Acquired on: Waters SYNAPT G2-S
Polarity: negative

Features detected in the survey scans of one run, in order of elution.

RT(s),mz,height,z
418,235.066,3.2e2,-
418,323.904,2.9e2,-
418,305.866,2.7e2,-
418,289.887,2.6e2,-
419,239.094,3.8e2,-
419,309.859,3.7e2,-
419,362.881,2.5e2,-
419,488.109,2.1e2,-
419,337.863,2.0e2,-
419,335.891,1.8e2,-
420,171.104,7.6e2,-
420,403.238,4.1e2,-
420,83.025,3.3e2,-
420,211.910,2.8e2,-
420,147.892,2.6e2,-
420,276.897,2.5e2,-
421,409.185,5.0e2,-
421,436.195,4.8e2,-
421,514.292,4.6e2,-
421,372.251,3.0e2,-
421,443.833,2.2e2,-
422,449.134,3.8e2,-
422,405.195,3.5e2,-
422,175.961,3.1e2,-
422,228.959,2.7e2,-
422,191.930,2.7e2,-
422,417.193,2.1e2,-
423,391.217,5.3e2,-
423,459.206,4.3e2,-
423,184.952,3.0e2,-
423,646.057,1.7e2,-
424,117.929,4.1e2,-
424,185.120,1.9e2,-
425,180.924,9.1e2,-
425,370.235,4.0e2,-
425,189.957,3.6e2,-
425,355.252,2.9e2,-
425,379.159,2.9e2,-
425,485.154,2.3e2,-
427,375.848,3.8e2,-
427,271.157,3.8e2,-
427,233.157,3.3e2,-
427,457.158,3.0e2,-
427,404.239,2.3e2,-
427,104.929,1.8e2,-
428,494.166,5.8e2,-
428,471.182,5.4e2,-
428,482.182,5.2e2,-
428,305.862,4.5e2,-
428,482.129,4.3e2,-
428,496.181,4.0e2,-
428,144.944,2.7e2,-
429,437.179,7.2e2,-
429,233.933,7.1e2,-
429,449.203,5.9e2,-
429,225.899,5.4e2,-
429,236.930,4.9e2,-
429,565.134,4.9e2,-
429,596.081,4.8e2,-
429,478.091,4.1e2,-
429,458.092,3.8e2,-
429,449.214,2.9e2,-
429,571.163,2.3e2,-
430,368.220,4.7e2,-
430,304.917,4.5e2,-
430,504.167,3.2e2,-
430,166.051,2.3e2,-
431,407.210,4.4e2,-
432,347.189,6.6e2,-
432,649.101,3.7e2,-
432,213.114,3.5e2,-
432,808.620,2.9e2,-
433,599.090,7.3e2,-
433,163.942,5.5e2,-
433,403.199,4.6e2,-
433,345.232,4.2e2,-
433,197.120,4.0e2,-
433,99.926,4.0e2,-
433,294.068,3.2e2,-
434,313.168,9.2e2,-
434,587.124,8.6e2,-
434,211.135,7.6e2,-
434,112.986,7.0e2,-
434,267.873,6.2e2,-
434,632.121,5.7e2,-
434,555.187,5.2e2,-
434,584.119,4.1e2,-
434,582.121,3.9e2,-
434,479.100,3.5e2,-
434,383.156,3.5e2,-
435,365.204,8.0e2,-
435,665.069,6.4e2,-
435,167.976,5.2e2,-
435,636.066,4.8e2,-
435,609.078,4.7e2,-
435,518.141,4.3e2,-
435,199.135,3.9e2,-
435,311.935,3.9e2,-
436,429.163,8.5e2,-
436,601.078,7.2e2,-
436,485.097,6.7e2,-
436,295.125,6.2e2,-
436,183.140,6.1e2,-
436,236.098,5.2e2,-
436,370.236,5.0e2,-
436,428.158,4.6e2,-
436,550.171,3.9e2,-
436,644.082,3.9e2,-
436,509.110,3.0e2,-
437,417.165,9.1e2,-
437,437.187,7.0e2,-
437,887.329,6.2e2,-
437,489.087,4.7e2,-
437,619.062,4.2e2,-
437,428.153,3.7e2,-
438,463.237,9.2e2,-
438,195.071,8.4e2,-
438,892.343,8.1e2,-
438,488.111,8.0e2,-
438,496.181,7.9e2,-
438,437.199,7.1e2,-
438,450.124,6.4e2,-
438,500.158,6.1e2,-
438,229.146,4.9e2,-
438,925.285,4.4e2,-
439,365.200,9.3e2,-
439,477.226,8.8e2,-
439,626.104,7.6e2,-
439,488.202,7.1e2,-
439,865.355,5.9e2,-
439,485.091,5.5e2,-
439,522.108,4.5e2,-
439,421.190,4.4e2,-
439,503.155,3.6e2,-
441,520.141,9.1e2,-
441,497.114,9.0e2,-
441,313.175,7.8e2,-
441,487.089,7.6e2,-
441,413.196,7.4e2,-
441,1199.573,6.4e2,-
441,525.107,6.4e2,-
441,457.144,5.8e2,-
441,873.366,5.4e2,-
441,596.079,5.1e2,-
441,565.211,4.2e2,-
442,893.347,8.0e2,-
442,96.960,7.2e2,-
442,1087.619,7.1e2,-
442,789.404,6.4e2,-
443,452.174,9.2e2,-
443,795.394,8.1e2,-
443,822.360,7.8e2,1
443,1153.556,7.6e2,-
443,763.385,5.9e2,-
443,385.226,5.8e2,-
443,491.113,5.7e2,-
443,458.143,5.7e2,-
443,409.140,5.2e2,-
443,509.162,4.3e2,-
443,409.158,4.2e2,-
444,877.318,8.5e2,-
444,437.180,7.9e2,-
444,1194.567,7.2e2,-
444,800.374,6.9e2,-
444,874.336,6.8e2,-
444,407.139,6.6e2,-
444,518.176,3.7e2,-
445,855.394,9.3e2,-
445,477.228,9.3e2,-
445,410.183,9.2e2,-
445,854.341,6.3e2,-
445,777.381,6.1e2,-
445,339.220,5.8e2,-
445,265.113,5.5e2,-
445,525.110,4.9e2,-
445,212.981,3.6e2,-
446,1178.597,8.6e2,1
446,771.425,7.5e2,-
446,784.373,6.3e2,-
446,333.693,5.9e2,-
447,762.376,7.1e2,-
447,1167.571,7.0e2,-
447,1080.641,6.8e2,-
447,313.113,6.5e2,-
448,711.437,8.7e2,-
448,790.372,8.4e2,-
448,840.327,7.7e2,-
448,328.224,7.6e2,-
448,690.438,6.0e2,-
449,317.205,9.3e2,-
449,861.297,8.4e2,-
449,842.338,7.3e2,-
449,789.359,6.8e2,-
449,719.448,6.4e2,-
449,298.158,6.3e2,-
449,444.120,6.3e2,-
449,495.113,6.1e2,-
449,333.938,6.0e2,-
449,259.096,5.4e2,-
450,820.365,8.7e2,-
450,334.013,7.7e2,-
450,791.354,7.7e2,-
450,333.817,7.6e2,-
450,294.068,7.1e2,-
450,333.844,7.0e2,-
450,887.338,5.6e2,-
450,416.222,5.4e2,-
450,1149.557,4.6e2,-
451,855.346,8.6e2,-
451,463.174,7.1e2,-
451,745.415,6.6e2,-
451,568.077,6.5e2,-
451,1181.588,5.9e2,-
453,831.334,9.1e2,-
453,350.209,7.6e2,-
453,1130.627,7.0e2,-
453,809.358,6.5e2,-
453,797.349,6.5e2,-
453,522.071,6.4e2,-
453,343.026,6.1e2,-
453,230.090,5.5e2,-
453,1121.599,4.8e2,-
454,1193.523,9.2e2,-
454,1133.610,8.1e2,-
454,551.076,7.5e2,-
454,1179.517,7.4e2,-
454,341.833,6.9e2,-
454,751.436,6.4e2,-
454,313.181,6.2e2,-
455,822.368,7.0e2,-
455,334.007,6.9e2,-
455,876.318,4.6e2,-
456,333.765,8.7e2,-
456,333.720,6.9e2,-
456,843.372,6.8e2,-
456,136.863,5.6e2,-
457,333.878,8.9e2,-
457,841.342,7.6e2,-
457,391.169,6.4e2,-
457,1169.517,6.3e2,-
458,804.390,8.7e2,-
458,455.156,8.4e2,-
458,333.173,7.6e2,-
458,357.231,7.3e2,-
458,413.144,7.0e2,-
458,341.201,6.9e2,-
458,783.387,6.5e2,-
458,450.135,6.4e2,-
458,778.349,5.0e2,-
459,1161.522,9.0e2,-
459,437.184,8.3e2,-
459,679.413,8.0e2,-
459,408.158,6.5e2,-
459,771.425,5.1e2,-
460,730.418,9.3e2,-
460,762.374,9.3e2,-
460,1128.583,9.2e2,-
460,220.108,8.5e2,-
460,452.175,7.2e2,-
460,693.438,6.3e2,-
460,701.357,4.6e2,-
461,769.358,8.6e2,-
461,334.017,8.4e2,-
461,355.231,8.1e2,-
461,1150.563,7.2e2,-
461,333.961,6.2e2,-
461,525.109,5.7e2,-
461,1152.595,5.0e2,-
462,352.301,9.0e2,-
462,355.251,8.8e2,-
462,831.337,7.8e2,-
462,705.377,7.2e2,-
462,854.342,6.7e2,-
462,700.403,6.3e2,-
462,1148.540,6.3e2,-
462,1171.527,5.8e2,-
462,333.401,5.6e2,-
462,68.178,4.4e2,-
463,829.338,8.9e2,-
463,261.188,8.3e2,-
463,333.796,8.2e2,-
463,784.376,7.6e2,-
464,432.150,9.3e2,-
464,161.098,9.2e2,-
464,189.130,9.0e2,-
464,1083.675,8.8e2,1
464,709.427,8.8e2,-
464,185.119,8.6e2,-
464,334.160,8.2e2,-
464,1129.586,7.6e2,-
464,137.098,7.6e2,-
464,1135.564,6.7e2,-
464,1053.585,6.0e2,-
464,231.141,4.8e2,-
465,297.189,8.6e2,-
465,721.350,8.3e2,-
465,827.334,7.6e2,-
465,659.429,7.2e2,-
465,334.008,7.1e2,-
465,259.097,6.4e2,-
465,218.131,5.3e2,-
466,121.066,9.3e2,-
466,450.201,9.2e2,-
466,750.363,7.2e2,-
466,147.082,6.2e2,-
468,159.082,8.6e2,-
468,205.122,8.5e2,-
468,1160.524,8.5e2,-
468,425.154,8.0e2,-
468,1045.749,7.6e2,-
468,333.838,7.3e2,-
468,277.186,6.1e2,-
468,650.388,5.2e2,-
469,333.784,9.1e2,-
469,1102.660,8.4e2,-
469,561.316,8.2e2,-
469,827.358,8.0e2,-
469,444.123,7.3e2,-
469,1037.615,6.4e2,-
470,877.316,7.7e2,-
470,802.379,7.4e2,-
470,873.294,6.9e2,-
470,1133.604,6.7e2,-
470,295.125,6.1e2,-
470,657.448,6.1e2,-
470,645.408,5.6e2,-
470,1051.635,5.5e2,-
471,1177.592,8.2e2,-
471,903.298,8.1e2,-
471,1080.638,7.5e2,-
471,865.355,7.0e2,-
471,771.427,6.0e2,-
471,506.167,5.9e2,-
471,687.391,5.8e2,-
471,457.141,5.7e2,-
471,367.233,4.9e2,-
472,407.141,8.4e2,-
472,279.128,6.5e2,-
472,763.378,6.4e2,-
472,713.416,6.1e2,-
472,1180.595,6.0e2,-
472,823.365,5.9e2,-
472,469.153,4.9e2,-
473,549.168,8.1e2,-
473,487.088,7.8e2,-
473,745.461,7.7e2,-
473,465.215,7.0e2,-
473,312.230,6.4e2,-
473,408.159,6.1e2,-
473,886.326,6.1e2,-
473,874.336,5.2e2,-
474,790.348,9.1e2,-
474,522.072,9.0e2,-
474,468.149,8.4e2,-
474,351.186,7.6e2,-
474,587.124,6.9e2,-
474,458.142,5.1e2,-
474,380.219,4.6e2,-
474,535.110,4.5e2,-
475,323.155,8.4e2,-
475,565.133,7.6e2,-
475,477.226,7.2e2,-
475,536.100,5.7e2,-
475,509.177,4.9e2,-
476,421.221,9.1e2,-
476,193.088,9.1e2,-
476,478.171,7.2e2,-
476,489.115,6.5e2,-
476,431.174,6.5e2,-
476,417.165,6.0e2,-
476,590.061,5.2e2,-
477,368.221,6.1e2,-
477,233.155,5.0e2,-
477,503.108,4.5e2,-
477,681.062,4.1e2,-
477,407.190,3.7e2,-
477,491.163,3.5e2,-
478,613.077,9.3e2,-
478,601.079,7.7e2,-
478,494.123,4.6e2,-
478,465.309,4.4e2,-
478,394.239,4.4e2,-
479,102.949,9.1e2,-
479,463.236,7.1e2,-
479,233.933,6.3e2,-
479,285.210,5.8e2,-
479,262.860,4.7e2,-
479,163.942,4.4e2,-
479,482.161,4.2e2,-
480,369.230,7.8e2,-
480,365.202,7.4e2,-
480,375.219,6.6e2,-
480,326.210,6.2e2,-
480,266.008,5.5e2,-
480,136.984,5.0e2,-
480,227.129,3.1e2,-
480,309.858,3.0e2,-
480,340.858,2.8e2,-
481,489.127,6.7e2,-
481,194.907,5.2e2,-
